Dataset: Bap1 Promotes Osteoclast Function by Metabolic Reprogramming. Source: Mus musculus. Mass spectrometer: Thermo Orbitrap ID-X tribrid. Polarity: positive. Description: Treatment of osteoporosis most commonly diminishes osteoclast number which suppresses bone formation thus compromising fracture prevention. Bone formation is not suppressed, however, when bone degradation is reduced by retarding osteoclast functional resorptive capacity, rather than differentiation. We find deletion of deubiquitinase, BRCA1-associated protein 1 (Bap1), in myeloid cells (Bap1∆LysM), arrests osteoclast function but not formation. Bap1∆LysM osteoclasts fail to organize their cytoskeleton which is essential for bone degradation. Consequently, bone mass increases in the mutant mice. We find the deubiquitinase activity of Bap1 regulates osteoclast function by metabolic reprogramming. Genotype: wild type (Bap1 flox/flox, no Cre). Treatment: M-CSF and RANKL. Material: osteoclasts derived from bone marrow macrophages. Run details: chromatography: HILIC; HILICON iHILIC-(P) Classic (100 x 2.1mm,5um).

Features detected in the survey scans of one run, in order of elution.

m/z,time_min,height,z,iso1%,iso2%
111.080,13.46,7.2e3,-,-,-
74.096,13.53,3.9e4,-,-,-
202.924,13.59,7.5e3,-,-,-
138.091,13.66,1.7e5,-,-,-
146.980,13.69,1.3e5,-,-,-
136.062,13.69,6.0e4,-,-,-
198.953,13.79,9.0e4,-,-,-
92.037,13.79,7.6e4,-,-,-
102.128,13.79,5.2e4,-,-,-
128.954,13.79,5.1e4,-,-,-
90.091,13.79,3.0e4,-,-,-
137.082,13.79,2.6e4,-,-,-
132.077,13.79,1.8e4,-,-,-
194.084,13.79,1.2e4,-,-,-
121.966,13.82,2.7e4,-,-,-
126.077,13.82,9.2e3,-,-,-
173.479,13.85,1.4e4,-,-,-
276.196,13.88,1.9e4,-,-,-
162.009,13.88,5.8e3,-,-,-
198.953,13.92,1.1e5,-,-,-
171.113,13.92,7.2e4,-,-,-
74.096,13.92,6.7e4,-,-,-
136.062,13.92,6.5e4,-,-,-
173.478,13.92,6.0e4,-,-,-
128.954,13.92,4.7e4,-,-,-
123.080,13.92,3.9e4,-,-,-
528.899,13.92,1.9e4,-,-,-
194.085,13.92,1.5e4,-,-,-
478.848,13.92,1.4e4,-,-,-
105.070,13.92,1.3e4,-,-,-
574.839,13.92,1.3e4,-,-,-
260.915,13.92,1.1e4,-,-,-
393.920,13.92,1.0e4,-,-,-
129.077,13.92,9.9e3,-,-,-
418.869,13.92,8.8e3,-,-,-
139.075,13.92,8.7e3,-,-,-
552.845,13.92,8.6e3,-,-,-
199.181,13.92,8.3e3,-,-,-
150.066,13.92,8.1e3,-,-,-
596.808,13.92,7.3e3,-,-,-
302.884,13.92,6.5e3,-,-,-
166.052,13.92,6.4e3,-,-,-
113.060,13.92,6.3e3,-,-,-
109.065,13.92,5.9e3,-,-,-
257.150,13.92,5.7e3,-,-,-
163.087,13.92,5.7e3,-,-,-
473.264,13.92,5.7e3,-,-,-
90.091,13.98,2.7e4,-,-,-
144.981,13.98,1.1e4,-,-,-
83.060,14.01,3.0e4,-,-,-
141.114,14.01,1.3e4,-,-,-
132.077,14.08,1.1e4,-,-,-
92.037,14.11,5.5e4,-,-,-
198.953,14.14,9.1e4,-,-,-
343.145,14.14,3.4e4,-,-,-
102.128,14.18,3.9e4,-,-,-
74.097,14.21,3.3e4,-,-,-
132.077,14.27,3.9e4,-,-,-
343.646,14.27,1.1e4,-,-,-
128.954,14.31,4.3e4,-,-,-
194.085,14.31,1.2e4,-,-,-
202.924,14.31,7.0e3,-,-,-
173.479,14.34,9.8e3,-,-,-
171.113,14.37,5.5e4,-,-,-
508.787,14.37,5.7e3,2,47,-
508.286,14.47,1.6e4,1,17,-
339.193,14.47,5.7e3,-,-,-
171.113,14.50,6.0e4,-,-,-
102.055,14.50,2.1e4,-,-,-
74.097,14.54,3.3e4,-,-,-
132.077,14.54,1.6e4,-,-,-
202.924,14.57,7.1e3,-,-,-
98.071,14.60,1.7e5,-,-,-
100.076,14.60,3.6e4,-,-,-
198.953,14.63,9.3e4,-,-,-
193.998,14.63,3.7e4,-,-,-
84.044,14.63,3.3e4,-,-,-
74.060,14.63,2.3e4,-,-,-
376.893,14.63,9.4e3,-,-,-
122.081,14.67,1.4e4,-,-,-
144.982,14.80,1.8e5,-,-,-
194.085,14.83,1.8e4,-,-,-
136.062,14.86,5.0e4,-,-,-
74.097,14.86,3.5e4,-,-,-
126.077,14.86,7.4e3,-,-,-
111.080,14.86,6.3e3,-,-,-
171.113,14.93,6.6e4,-,-,-
74.096,14.93,5.4e4,-,-,-
90.091,14.93,3.7e4,-,-,-
102.128,14.96,3.6e4,-,-,-
423.233,14.96,6.9e3,-,-,-
83.060,15.02,3.6e4,-,-,-
202.924,15.02,6.7e3,-,-,-
98.071,15.06,2.0e5,-,-,-
97.065,15.06,5.8e3,-,-,-
138.091,15.09,1.6e5,-,-,-
146.980,15.12,8.7e4,-,-,-
194.085,15.12,1.8e4,-,-,-
136.062,15.22,5.7e4,-,-,-
131.118,15.22,5.1e4,-,-,-
111.080,15.22,5.8e3,-,-,-
278.694,15.25,9.5e4,2,25,-
198.953,15.28,8.6e4,-,-,-
171.113,15.31,6.2e4,-,-,-
202.924,15.31,7.4e3,-,-,-
151.097,15.35,1.3e4,-,-,-
146.081,15.35,1.1e4,-,-,-
90.091,15.38,3.5e4,-,-,-
194.085,15.38,1.8e4,-,-,-
98.073,15.38,5.7e3,-,-,-
146.980,15.41,1.1e5,-,-,-
198.953,15.41,9.1e4,-,-,-
74.060,15.41,3.2e4,-,-,-
138.091,15.44,1.7e5,-,-,-
114.066,15.44,6.8e4,-,-,-
171.113,15.44,6.3e4,-,-,-
173.478,15.44,1.3e4,-,-,-
202.924,15.57,8.0e3,-,-,-
146.980,15.64,1.2e5,-,-,-
151.096,15.67,1.1e4,-,-,-
102.128,15.73,4.7e4,-,-,-
121.966,15.73,3.3e4,-,-,-
138.091,15.77,2.0e5,-,-,-
151.096,15.77,1.1e4,-,-,-
103.956,15.80,9.7e3,-,-,-
114.066,15.83,5.9e4,-,-,-
